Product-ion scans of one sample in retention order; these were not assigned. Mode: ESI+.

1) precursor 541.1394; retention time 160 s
143.0706   20
209.0291   82
210.0310   13
211.0447   42
227.0409   15
227.1390   10
255.0350   14
281.0139   100
281.0856   27
282.0156   14

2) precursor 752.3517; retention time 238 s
84.0816   100
85.0848   4
227.0231   12
253.1551   5
255.1706   41
259.1080   5
283.1658   27
389.1503   4
430.1978   4
435.1549   5

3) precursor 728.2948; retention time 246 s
84.0817   14
271.0711   4
281.0553   7
299.0663   7
418.1394   51
419.1421   11
446.1350   100
447.1392   27
557.2035   27
558.2047   10

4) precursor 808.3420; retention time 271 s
84.0817   100
85.0848   4
144.1018   9
253.0977   3
255.1706   29
256.1736   3
271.1082   3
283.1649   14
446.1673   16
447.1725   4

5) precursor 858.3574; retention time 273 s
84.0816   100
144.1014   10
189.1023   23
255.1704   32
283.1650   16
322.1073   30
339.1340   8
365.1503   43
383.1236   9
514.1970   18

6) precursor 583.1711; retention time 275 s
120.0811   5
143.0706   3
166.0864   3
245.0922   7
293.1363   26
294.1399   7
311.1103   6
524.1342   100
525.1373   35
526.1417   6

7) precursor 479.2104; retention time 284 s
75.0273   11
103.0219   7
135.0809   78
136.0842   7
161.0962   5
173.0963   10
191.1070   13
209.1175   100
210.1208   13
479.2094   15

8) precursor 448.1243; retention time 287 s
125.0602   10
143.0708   5
151.0392   100
152.0425   9
219.0291   4
235.0602   5
297.0761   19
298.0795   4
325.0710   7
343.0811   8

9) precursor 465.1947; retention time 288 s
61.0118   4
101.0606   4
135.0809   95
136.0843   9
143.0705   7
161.0962   5
173.0962   10
191.1070   20
209.1175   100
210.1209   13

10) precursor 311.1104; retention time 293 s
73.0658   1
111.0058   3
115.0758   2
143.0704   3
151.0368   8
183.0632   9
211.0581   2
239.0527   34
240.0564   4
311.1104   100

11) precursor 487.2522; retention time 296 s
115.0758   3
143.0707   4
155.0680   21
255.1204   100
256.1237   13

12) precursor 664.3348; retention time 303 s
84.0816   100
85.0849   8
189.1030   12
255.1705   33
283.1660   20
299.1097   14
345.1155   7
360.1921   9
365.1501   24
366.1522   8

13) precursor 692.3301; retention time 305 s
84.0816   100
144.1021   14
217.0974   34
255.1703   44
283.1653   31
351.1340   15
388.1866   19
393.1440   15
410.1708   12
416.1817   15

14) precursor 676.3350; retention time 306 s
84.0816   90
144.1021   6
183.0919   9
184.0764   6
201.1026   46
255.1703   36
283.1652   28
372.1914   17
376.1656   100
377.1689   26

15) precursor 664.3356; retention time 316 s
84.0816   100
144.1018   8
160.0759   6
189.1025   28
255.1703   43
283.1654   32
360.1920   12
365.1495   37
366.1519   10
388.1871   8

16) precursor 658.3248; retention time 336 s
84.0816   4
181.0979   3
183.0919   16
330.1603   100
331.1637   24
358.1551   28
359.1589   8
469.2237   3

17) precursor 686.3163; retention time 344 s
277.1524   13
343.0810   7
428.1573   8
463.2315   100
464.2351   30
481.2426   37
482.2451   12
509.2353   7
526.2372   8
571.2179   7

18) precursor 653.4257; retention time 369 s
72.0818   7
86.0972   21
185.1656   12
213.1600   11
282.1816   100
283.1841   13
310.1765   89
311.1798   16
364.2231   9
423.2616   12

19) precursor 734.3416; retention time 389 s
84.0816   69
160.0758   7
183.0920   39
185.1079   7
212.0947   16
228.1133   23
301.1760   39
330.1602   100
331.1636   25
358.1549   11

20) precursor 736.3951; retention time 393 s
84.0816   100
85.0850   6
183.0920   24
212.0947   9
228.1133   12
255.1703   6
301.1759   20
302.1793   7
330.1602   46
331.1637   23

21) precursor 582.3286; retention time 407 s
76.0403   15
158.0811   17
209.1330   9
213.1639   10
227.1434   15
319.2423   31
337.2527   72
338.2561   19
412.2848   100
413.2877   29

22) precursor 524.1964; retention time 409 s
105.0375   33
135.0809   9
150.0677   18
163.0425   15
269.1171   12
317.1208   23
332.1438   6
404.1643   100
405.1676   26
406.1643   7

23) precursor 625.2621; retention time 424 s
86.0609   7
135.0805   5
173.0965   5
280.1446   100
281.1478   19
308.1396   23
309.1430   5
318.1301   5
337.2525   7
412.2856   8

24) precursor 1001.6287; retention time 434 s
76.0403   5
158.0812   6
209.1328   5
227.1432   6
319.2422   17
337.2527   47
338.2560   12
412.2846   100
413.2878   29
430.2951   12

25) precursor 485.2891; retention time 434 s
158.0813   5
319.2420   13
320.2459   7
337.2527   39
338.2559   21
412.2846   100
413.2879   62
414.2910   15
430.2949   21
431.2982   14

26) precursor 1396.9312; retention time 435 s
158.0811   2
227.1430   2
319.2421   7
337.2525   28
338.2560   6
412.2844   100
413.2876   23
430.2949   31
431.2982   7
448.3055   5

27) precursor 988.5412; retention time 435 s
412.2848   5
502.2145   5
504.2222   8
505.2229   16
506.2239   8
520.2333   4
522.2362   50
523.2350   100
524.2356   49
525.2374   7

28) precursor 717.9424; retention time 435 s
319.2423   7
337.2524   17
338.2562   5
412.2845   42
413.2880   13
430.2947   7
502.2481   5
504.2630   100
505.2662   30
506.2687   6

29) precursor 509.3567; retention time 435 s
76.0403   8
158.0813   7
227.1432   7
319.2422   18
337.2528   49
338.2560   10
412.2846   100
413.2880   22
430.2952   14
474.2611   6

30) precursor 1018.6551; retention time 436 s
227.1436   3
319.2421   9
337.2527   30
338.2562   6
412.2846   100
413.2879   26
430.2951   25
431.2984   7
448.3065   3
518.3508   6

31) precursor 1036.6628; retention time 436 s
158.0816   2
319.2419   7
337.2526   27
338.2565   5
412.2848   100
413.2881   28
414.2891   2
430.2951   35
431.2990   10
448.3068   5

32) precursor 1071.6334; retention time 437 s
84.0816   9
158.0813   6
209.1324   8
227.1433   7
243.1708   7
319.2424   23
337.2527   56
338.2565   12
412.2846   100
413.2880   25

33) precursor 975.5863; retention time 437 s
337.2520   24
412.2845   61
430.2952   18
456.2502   22
474.2094   49
474.2611   100
475.2643   30
492.2225   32
847.5182   24
848.5231   20

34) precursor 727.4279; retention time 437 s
319.2418   16
337.2526   38
412.2848   94
413.2882   27
430.2957   18
520.2351   32
522.2364   70
523.2352   100
524.2346   60
525.2362   17

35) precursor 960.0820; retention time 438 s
337.2525   33
412.2847   100
413.2882   33
430.2953   26
488.2972   11
520.2349   21
522.2363   56
523.2354   85
524.2347   44
525.2361   13

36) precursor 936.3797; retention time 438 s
320.2458   5
337.2529   11
338.2562   13
339.2592   8
412.2845   17
413.2881   25
414.2909   23
415.2933   11
471.0712   100
472.0744   29

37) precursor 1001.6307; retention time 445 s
76.0403   6
158.0814   7
227.1431   7
319.2423   16
320.2458   4
337.2525   50
338.2560   14
412.2845   100
413.2878   29
430.2950   11

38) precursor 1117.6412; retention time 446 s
158.0815   5
209.1329   7
227.1428   8
319.2420   20
320.2462   4
337.2526   48
338.2560   13
412.2846   100
413.2880   28
430.2943   5

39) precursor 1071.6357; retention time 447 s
158.0813   7
209.1328   7
227.1431   9
319.2421   22
337.2527   54
338.2560   13
412.2845   100
413.2881   32
430.2956   7
470.2883   6

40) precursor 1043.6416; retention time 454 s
76.0403   5
158.0815   7
209.1326   7
227.1433   8
319.2422   20
337.2528   51
338.2563   13
412.2846   100
413.2881   26
430.2953   8

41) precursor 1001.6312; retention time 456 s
76.0401   6
158.0813   6
209.1332   6
227.1433   5
319.2429   14
337.2527   54
338.2561   11
412.2847   100
413.2874   26
430.2946   11

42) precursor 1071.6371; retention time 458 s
76.0403   7
158.0811   6
209.1331   7
227.1430   9
319.2423   22
320.2455   6
337.2526   58
338.2566   13
412.2847   100
413.2878   32

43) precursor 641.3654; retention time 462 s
76.0403   9
158.0814   9
209.1332   11
227.1435   14
319.2424   29
320.2463   7
337.2529   66
338.2568   17
412.2848   100
413.2879   29

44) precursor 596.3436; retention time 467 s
76.0403   18
158.0814   16
209.1335   21
227.1432   28
319.2423   43
320.2455   14
337.2528   87
338.2558   27
412.2847   100
413.2882   34

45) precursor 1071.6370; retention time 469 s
76.0403   6
158.0813   7
209.1327   7
227.1435   9
319.2423   20
320.2456   6
337.2526   60
338.2564   14
412.2846   100
413.2879   29

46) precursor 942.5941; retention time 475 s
76.0402   6
158.0813   6
209.1330   8
227.1432   10
319.2421   22
320.2459   5
337.2527   56
338.2562   14
412.2847   100
413.2879   28

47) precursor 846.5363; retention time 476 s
271.2055   26
289.2166   14
299.2009   100
300.2043   20
317.2112   70
318.2152   14
335.2386   8
353.2476   26
371.2585   12
387.2166   12

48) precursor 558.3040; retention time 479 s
107.0498   3
115.0756   3
143.0707   3
175.1234   12
452.2796   3
468.2720   6
469.2765   5
470.2880   100
471.2913   31
472.2944   4

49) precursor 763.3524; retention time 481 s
75.0272   6
135.0809   100
136.0843   10
173.0963   19
191.1070   27
209.1175   54
210.1211   6
325.1805   22
493.2584   9
763.3522   7

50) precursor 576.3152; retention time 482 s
135.0808   6
173.0964   5
209.1333   5
227.1430   5
319.2420   8
337.2528   14
412.2844   13
470.2876   100
471.2912   30
486.2524   6

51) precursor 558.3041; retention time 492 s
175.1203   10
281.1505   3
338.2558   4
413.2884   7
452.2806   2
468.2737   4
469.2755   4
470.2878   100
471.2910   26
472.2961   3

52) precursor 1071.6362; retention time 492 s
76.0403   5
158.0811   7
209.1326   8
227.1432   10
319.2422   24
320.2445   5
337.2526   59
338.2562   12
412.2847   100
413.2879   28

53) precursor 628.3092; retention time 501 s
319.2422   4
337.2523   11
355.2631   4
412.2862   6
452.2773   100
453.2807   27
468.3110   6
486.3196   6
540.2876   7
542.3469   31

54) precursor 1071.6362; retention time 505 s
76.0403   5
158.0813   5
209.1328   8
227.1430   10
319.2422   21
320.2455   5
337.2527   55
338.2559   14
412.2847   100
413.2880   26

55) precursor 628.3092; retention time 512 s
319.2429   5
337.2526   12
355.2638   6
412.2847   7
452.2771   100
453.2803   28
468.3107   9
486.3196   5
540.2871   8
542.3461   28

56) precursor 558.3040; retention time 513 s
115.0759   2
227.0838   2
337.2528   2
452.2845   2
468.2725   8
469.2769   7
470.2879   100
471.2914   30
472.2946   4

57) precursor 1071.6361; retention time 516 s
76.0402   6
158.0812   6
209.1327   9
227.1433   9
319.2422   22
320.2450   5
337.2527   59
338.2558   14
412.2846   100
413.2880   28

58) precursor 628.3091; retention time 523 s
319.2418   7
337.2524   17
355.2634   7
412.2843   14
452.2771   100
453.2805   29
468.3112   10
486.3206   7
540.2974   8
542.3461   29

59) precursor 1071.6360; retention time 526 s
76.0403   5
158.0813   6
209.1325   8
227.1432   10
319.2424   22
320.2460   5
337.2527   57
338.2558   14
412.2846   100
413.2879   28

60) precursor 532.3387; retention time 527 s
143.0705   2
175.1232   7
243.1378   3
307.2422   5
313.2276   100
314.2309   24
317.2263   3
335.2368   10
353.2477   10
410.2699   3

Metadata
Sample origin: Fusarium fujikuroi
MS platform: Q Exactive
Material: culture extract
Treatment: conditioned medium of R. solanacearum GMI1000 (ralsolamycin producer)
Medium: high-nitrogen ICI medium (60 mM NH4NO3)
Title: Fusarium
Tags: Co-Culture 10% ICI 100% ICI
MassIVE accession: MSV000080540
